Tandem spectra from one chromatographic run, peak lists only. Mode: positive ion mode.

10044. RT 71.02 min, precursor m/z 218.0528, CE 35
203.013; 10
202.020; 100
189.035; 8
173.056; 14
161.046; 2

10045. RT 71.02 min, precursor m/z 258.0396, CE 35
251.022; 100
246.959; 9
245.994; 5
240.196; 6
239.231; 58
237.965; 7
236.915; 4
235.029; 3
230.018; 10
221.071; 7
212.035; 3
202.088; 11
201.084; 5
199.251; 3
185.233; 4
183.081; 4
157.126; 4
144.105; 3
131.108; 3

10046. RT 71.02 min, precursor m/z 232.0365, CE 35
216.995; 100
175.038; 3

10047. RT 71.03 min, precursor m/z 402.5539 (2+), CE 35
394.328; 10
393.283; 22
391.827; 14
390.424; 14
388.312; 10
385.253; 43
384.301; 48
381.600; 100
378.528; 7
374.786; 10
367.322; 14
361.124; 29
360.188; 17
357.280; 8
343.137; 10
340.625; 25
321.493; 10
294.919; 25
293.936; 62
279.142; 14
217.064; 11
203.012; 8

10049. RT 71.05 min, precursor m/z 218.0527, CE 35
202.979; 14
201.984; 100
189.032; 7
173.063; 14
161.052; 2

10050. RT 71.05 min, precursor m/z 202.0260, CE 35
173.917; 100
146.030; 3

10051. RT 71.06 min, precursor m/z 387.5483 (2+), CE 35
526.717; 6
379.087; 9
375.433; 31
373.167; 5
372.006; 7
370.243; 9
369.243; 71
367.290; 16
366.623; 94
359.062; 14
357.197; 5
355.723; 8
351.439; 6
346.123; 23
341.386; 7
279.513; 6
248.153; 14
247.134; 16
245.951; 100
243.146; 6
214.968; 5
166.635; 5

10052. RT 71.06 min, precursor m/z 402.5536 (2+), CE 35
587.319; 13
556.788; 15
395.605; 26
391.778; 12
390.542; 20
385.119; 22
384.212; 100
381.641; 76
379.299; 26
373.104; 14
361.260; 43
360.653; 20
344.401; 13
340.434; 34
338.466; 12
294.358; 37
288.170; 13
286.059; 23
280.241; 11
262.326; 12
217.114; 65
159.070; 12

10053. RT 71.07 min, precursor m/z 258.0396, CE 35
251.055; 100
246.982; 3
242.761; 6
239.978; 3
239.167; 75
238.099; 7
229.897; 4
217.030; 16
199.146; 5
160.934; 6
159.142; 7
128.868; 3
118.931; 5
96.889; 4
76.994; 4

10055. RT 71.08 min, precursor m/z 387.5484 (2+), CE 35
378.796; 24
375.226; 48
372.004; 10
370.293; 11
369.275; 81
366.672; 99
346.130; 40
341.266; 26
337.092; 8
299.259; 11
288.808; 8
280.107; 20
279.007; 13
269.312; 8
264.978; 9
263.721; 6
255.371; 8
247.304; 16
246.103; 100
216.992; 9
182.238; 6
134.936; 9

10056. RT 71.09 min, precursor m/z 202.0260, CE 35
173.937; 100
145.984; 4

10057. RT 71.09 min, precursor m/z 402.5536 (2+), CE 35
394.236; 16
385.164; 7
384.256; 24
381.759; 100
379.111; 5
366.853; 7
362.506; 4
361.057; 22
360.144; 6
356.853; 13
342.557; 5
341.684; 7
340.396; 10
318.076; 6
294.703; 6
293.954; 10
289.015; 9
279.999; 6
278.201; 5
271.214; 5
266.689; 5
217.048; 28

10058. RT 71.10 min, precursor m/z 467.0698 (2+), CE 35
367.512; 4
359.757; 3
359.103; 100

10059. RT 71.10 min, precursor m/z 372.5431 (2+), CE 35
527.259; 4
360.235; 28
358.131; 5
357.417; 6
355.200; 9
354.331; 26
351.653; 100
347.985; 3
343.185; 2
331.123; 16
330.325; 5
326.321; 3
302.738; 3
295.312; 3
275.116; 2
264.554; 2
225.365; 2
217.295; 2
187.103; 4

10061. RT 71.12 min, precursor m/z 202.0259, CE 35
173.947; 100
146.067; 4

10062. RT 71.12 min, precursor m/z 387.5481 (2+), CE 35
527.104; 7
377.984; 6
375.156; 12
369.272; 61
366.693; 100
359.428; 4
356.565; 4
352.232; 5
346.132; 12
315.252; 5
313.163; 5
304.469; 4
303.031; 4
299.200; 5
278.838; 14
264.135; 7
256.264; 4
247.213; 18
246.129; 63
241.093; 4
217.029; 11
205.038; 5

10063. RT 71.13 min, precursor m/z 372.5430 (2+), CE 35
528.752; 3
364.435; 5
362.255; 3
360.314; 18
358.216; 3
357.106; 2
355.304; 15
354.379; 17
351.630; 100
331.010; 20
309.996; 4
272.891; 7
265.162; 11
264.470; 9
258.297; 3
257.039; 3
247.027; 3
218.024; 4
217.197; 4
215.965; 10

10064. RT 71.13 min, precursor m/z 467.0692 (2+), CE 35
368.793; 2
367.528; 8
359.092; 100

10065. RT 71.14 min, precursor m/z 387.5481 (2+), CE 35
375.738; 11
370.389; 3
369.301; 4
368.347; 2
367.145; 100
347.072; 11
247.124; 3
246.122; 9

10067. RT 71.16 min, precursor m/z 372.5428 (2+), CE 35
533.022; 5
364.666; 6
363.327; 14
360.196; 39
358.041; 10
357.025; 7
355.214; 22
354.277; 32
351.603; 100
344.231; 5
331.100; 23
326.338; 6
312.283; 5
287.349; 3
283.261; 3
265.246; 6
264.106; 7
263.237; 3
249.444; 5
247.128; 4
217.088; 4
216.000; 8

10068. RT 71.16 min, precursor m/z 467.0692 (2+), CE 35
367.672; 7
359.136; 100

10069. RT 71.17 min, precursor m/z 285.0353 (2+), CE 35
273.014; 16
272.265; 6
267.230; 7
266.363; 2
264.543; 100

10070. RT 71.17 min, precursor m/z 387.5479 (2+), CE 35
378.738; 3
375.552; 9
370.362; 3
369.285; 5
367.137; 100
359.627; 3
347.035; 8
279.702; 2
264.739; 3
246.124; 10

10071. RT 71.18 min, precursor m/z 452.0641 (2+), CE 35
354.519; 2
352.602; 24
344.758; 3
344.111; 100

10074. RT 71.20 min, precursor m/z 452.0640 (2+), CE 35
355.244; 2
354.361; 3
352.666; 24
351.975; 2
344.727; 3
344.113; 100

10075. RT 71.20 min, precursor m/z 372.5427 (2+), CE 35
529.162; 2
360.371; 2
355.189; 5
354.383; 4
352.089; 100

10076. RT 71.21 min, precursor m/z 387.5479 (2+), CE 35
376.200; 2
375.421; 3
370.329; 6
369.336; 6
367.163; 100
347.003; 10
279.589; 3
247.130; 3
246.014; 5
217.113; 2

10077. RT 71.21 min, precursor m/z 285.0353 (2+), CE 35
272.837; 22
267.234; 9
264.554; 100

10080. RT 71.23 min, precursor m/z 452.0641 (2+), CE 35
354.801; 2
353.860; 4
352.628; 24
344.728; 6
344.075; 100

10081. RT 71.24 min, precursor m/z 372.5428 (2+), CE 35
364.308; 2
360.712; 2
355.298; 6
354.453; 5
352.822; 3
352.066; 100
332.088; 2
264.949; 4
215.953; 2

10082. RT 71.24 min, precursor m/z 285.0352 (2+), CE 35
273.062; 17
272.282; 3
267.191; 6
266.361; 2
264.561; 100

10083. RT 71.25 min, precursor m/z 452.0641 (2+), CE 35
355.008; 3
354.010; 2
353.375; 6
352.659; 19
344.318; 100

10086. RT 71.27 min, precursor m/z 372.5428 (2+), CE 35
365.145; 2
361.973; 2
355.289; 7
354.459; 10
352.177; 100
264.719; 4
255.318; 3
217.116; 3
216.034; 3

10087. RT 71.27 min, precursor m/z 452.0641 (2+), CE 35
355.443; 2
354.522; 2
352.843; 27
344.313; 100

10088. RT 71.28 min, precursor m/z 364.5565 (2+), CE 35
511.189; 28
453.787; 16
356.587; 32
347.337; 100
346.407; 84
344.060; 19
329.134; 32
325.125; 18
319.922; 29
318.527; 35
290.281; 18
266.488; 9
259.548; 12
256.454; 29
247.132; 68
246.144; 76
241.076; 17
218.142; 87
217.145; 62
216.115; 56
210.262; 24
203.017; 11

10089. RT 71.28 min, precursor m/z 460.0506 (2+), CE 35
360.918; 2
360.104; 7
351.994; 100

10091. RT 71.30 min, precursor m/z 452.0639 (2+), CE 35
354.641; 4
352.886; 28
352.087; 2
344.336; 100

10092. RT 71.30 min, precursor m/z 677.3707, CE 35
659.452; 100
658.485; 78
635.971; 13
631.777; 13
627.404; 14
617.273; 25
614.279; 19
604.439; 15
589.018; 18
579.548; 29
568.452; 28
523.079; 24
515.752; 9
510.394; 16
489.333; 12
467.269; 20
460.197; 14
459.551; 12
387.399; 14
361.922; 14
294.360; 9

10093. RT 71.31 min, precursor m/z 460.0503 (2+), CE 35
360.957; 2
359.952; 4
351.954; 100

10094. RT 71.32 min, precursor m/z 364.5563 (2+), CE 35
511.272; 13
463.181; 5
359.951; 7
355.856; 14
354.817; 18
352.391; 20
347.228; 53
346.355; 100
344.141; 44
323.135; 13
318.325; 5
311.391; 5
288.319; 5
256.596; 18
249.066; 5
247.058; 10
246.004; 16
217.929; 5
217.063; 15
212.118; 9
191.139; 12
172.853; 5

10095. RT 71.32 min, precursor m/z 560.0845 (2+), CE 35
541.341; 3
451.995; 100
343.190; 4

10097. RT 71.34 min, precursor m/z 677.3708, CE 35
677.364; 11
659.068; 100
645.798; 20
641.492; 9
640.320; 8
636.438; 22
632.530; 13
623.369; 9
608.462; 13
589.150; 10
574.474; 16
568.904; 12
554.031; 13
531.592; 10
490.586; 8
461.100; 30
460.369; 20
443.157; 10
423.047; 10
408.955; 11
270.901; 10
256.249; 10

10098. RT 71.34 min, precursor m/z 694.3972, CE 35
678.276; 44
677.495; 37
676.492; 100
664.055; 13
659.439; 88
640.894; 13
633.491; 12
570.950; 15
568.124; 19
559.322; 12
523.384; 15
521.634; 27
507.523; 14
497.517; 40
477.731; 12
476.228; 39
469.415; 11
453.370; 23
429.181; 16
353.108; 34
330.112; 27
314.275; 12

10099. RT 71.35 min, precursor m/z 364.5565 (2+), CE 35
366.162; 25
352.333; 26
347.254; 100
346.239; 83
344.212; 88
336.183; 33
335.045; 12
334.056; 25
323.552; 12
315.429; 11
301.153; 13
265.858; 12
264.432; 12
258.819; 14
255.971; 53
246.216; 65
227.459; 11
217.076; 38
216.068; 47
202.935; 57
195.293; 11
184.958; 17

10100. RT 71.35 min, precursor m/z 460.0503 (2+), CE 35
361.036; 3
360.134; 6
351.914; 100

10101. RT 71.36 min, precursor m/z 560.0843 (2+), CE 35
542.426; 3
519.022; 2
452.071; 100
343.060; 3

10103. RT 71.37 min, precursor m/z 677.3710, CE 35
660.474; 11
659.061; 100
641.174; 15
640.388; 29
631.784; 35
627.399; 12
623.297; 10
614.387; 10
578.475; 11
568.801; 33
567.738; 18
562.943; 11
537.264; 17
511.624; 13
508.562; 10
504.826; 13
459.070; 21
447.099; 13
436.532; 19
435.725; 13
401.491; 12
271.265; 10

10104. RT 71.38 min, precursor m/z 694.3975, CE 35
676.328; 46
675.214; 18
670.974; 8
659.289; 59
628.972; 13
603.983; 7
599.880; 7
595.742; 26
586.248; 8
585.637; 10
577.365; 10
532.371; 15
514.874; 22
497.353; 100
491.218; 10
478.316; 16
450.397; 9
385.380; 12
379.220; 8
335.324; 29
329.889; 21
272.234; 15

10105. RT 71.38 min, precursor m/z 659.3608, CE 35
641.425; 28
627.342; 15
497.366; 34
479.283; 100
461.480; 45
443.320; 98
425.318; 11
419.459; 23
405.333; 21
387.319; 25
377.295; 18
369.396; 33
351.405; 30
345.426; 20
341.410; 12
335.366; 77
327.269; 11
319.307; 7
317.267; 8
303.275; 10
299.289; 8
261.329; 15

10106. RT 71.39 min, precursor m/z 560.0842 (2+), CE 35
541.351; 4
452.004; 100
216.061; 2

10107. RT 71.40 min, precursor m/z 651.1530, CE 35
633.372; 2
565.209; 7
519.194; 60
475.214; 5
433.210; 5
271.073; 100

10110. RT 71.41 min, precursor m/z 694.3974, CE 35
683.550; 22
677.153; 16
676.488; 59
675.447; 45
659.325; 100
651.924; 7
644.289; 7
640.158; 12
633.495; 6
612.431; 8
521.000; 6
497.423; 79
488.459; 7
480.904; 10
479.384; 7
442.468; 7
434.124; 7
355.335; 7
353.234; 64
335.365; 17
330.293; 13
201.190; 8

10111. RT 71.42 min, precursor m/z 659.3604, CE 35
641.364; 30
627.376; 7
497.350; 18
479.369; 100
461.450; 59
443.392; 86
425.353; 8
419.334; 14
415.443; 7
405.364; 14
387.413; 22
377.413; 26
369.393; 29
351.328; 25
345.340; 7
335.370; 63
333.326; 12
327.371; 13
317.268; 9
315.313; 10
303.361; 11
297.226; 8

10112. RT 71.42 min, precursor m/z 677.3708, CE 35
660.367; 62
654.916; 69
650.569; 72
646.121; 32
642.658; 63
622.266; 46
619.378; 85
606.351; 100
571.527; 29
562.562; 42
543.277; 48
527.394; 41
514.511; 32
462.355; 29
423.300; 37
413.242; 29
408.331; 35
386.408; 43
376.395; 32
286.929; 29
247.285; 35
217.136; 35

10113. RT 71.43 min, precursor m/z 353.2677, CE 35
346.162; 3
345.206; 36
335.389; 34
279.240; 9
264.821; 3
263.040; 4
262.219; 4
261.249; 100
253.923; 13
253.170; 81
245.131; 49
222.782; 6
218.151; 5
217.119; 9
216.072; 11
188.112; 3
187.047; 3
177.223; 4
173.102; 5
163.173; 5
149.090; 4
123.026; 3

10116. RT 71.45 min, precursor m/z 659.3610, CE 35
641.423; 17
497.386; 39
479.344; 82
461.490; 50
443.349; 100
431.462; 6
425.406; 20
419.266; 16
405.361; 12
389.272; 9
387.433; 17
377.391; 21
369.319; 28
351.373; 22
341.291; 6
335.389; 61
333.364; 11
327.386; 12
317.337; 7
301.250; 5
285.294; 11
261.268; 11

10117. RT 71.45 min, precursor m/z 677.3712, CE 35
660.135; 100
646.294; 38
642.443; 54
576.386; 25
569.989; 33
539.805; 51
534.177; 29
528.779; 31
522.481; 27
513.910; 23
478.353; 23
470.525; 25
466.130; 25
462.495; 45
453.405; 45
432.382; 47
423.102; 27
407.203; 43
367.384; 25
343.194; 29
310.849; 29
291.019; 27

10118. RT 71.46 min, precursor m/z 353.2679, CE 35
345.254; 44
335.284; 38
317.294; 4
279.342; 9
265.052; 3
263.117; 8
262.031; 6
261.217; 100
253.989; 14
253.219; 91
245.156; 70
237.201; 3
222.969; 6
218.034; 4
217.154; 13
216.073; 11
177.161; 4
173.060; 5
163.097; 5
149.186; 4
135.158; 3
120.916; 3

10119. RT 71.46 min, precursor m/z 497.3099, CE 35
479.395; 41
461.426; 31
443.379; 42
419.453; 5
405.363; 8
389.294; 5
387.387; 9
377.375; 5
369.358; 18
351.395; 18
335.337; 100
333.188; 5
327.268; 5
317.317; 12
315.339; 7
303.269; 10
281.050; 9
279.222; 6
261.156; 16
259.318; 6
243.194; 9
199.208; 5

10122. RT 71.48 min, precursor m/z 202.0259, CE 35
173.912; 100
145.934; 4

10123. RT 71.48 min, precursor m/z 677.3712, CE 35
660.449; 100
659.638; 89
646.880; 40
641.920; 26
633.371; 30
631.670; 23
620.800; 48
600.038; 26
581.657; 19
575.652; 42
570.517; 72
545.644; 23
543.622; 44
496.346; 45
490.263; 17
462.926; 24
462.128; 28
447.380; 41
437.112; 23
310.351; 26
305.318; 17

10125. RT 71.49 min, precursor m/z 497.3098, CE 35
479.275; 46
461.488; 26
443.355; 32
425.417; 7
389.452; 6
387.331; 12
377.414; 6
369.400; 22
363.433; 7
351.320; 19
335.292; 100
333.277; 6
327.387; 8
317.304; 12
315.300; 6
303.342; 6
301.334; 6
281.121; 9
279.224; 5
261.283; 18
243.187; 9
159.040; 6

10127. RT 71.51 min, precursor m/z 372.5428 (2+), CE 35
529.076; 12
527.322; 11
364.376; 8
363.376; 5
360.246; 7
358.040; 7
355.270; 28
354.444; 62
351.627; 100
341.396; 4
337.191; 9
331.140; 28
330.054; 14
327.377; 5
313.272; 7
312.358; 5
310.704; 7
265.315; 5
263.261; 6
255.363; 19
217.160; 17
216.110; 9

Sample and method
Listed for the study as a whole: Petroselinum crispum, blank sample
Acquired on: LTQ-FT (Thermo Fisher Scientific)
Sample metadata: tissue: shoot; organism: Petroselinum crispum; treatment: cultivation shelf grown, 34S labeled; cultivar: Paramount
Dataset: LC-MS analysis of parsley
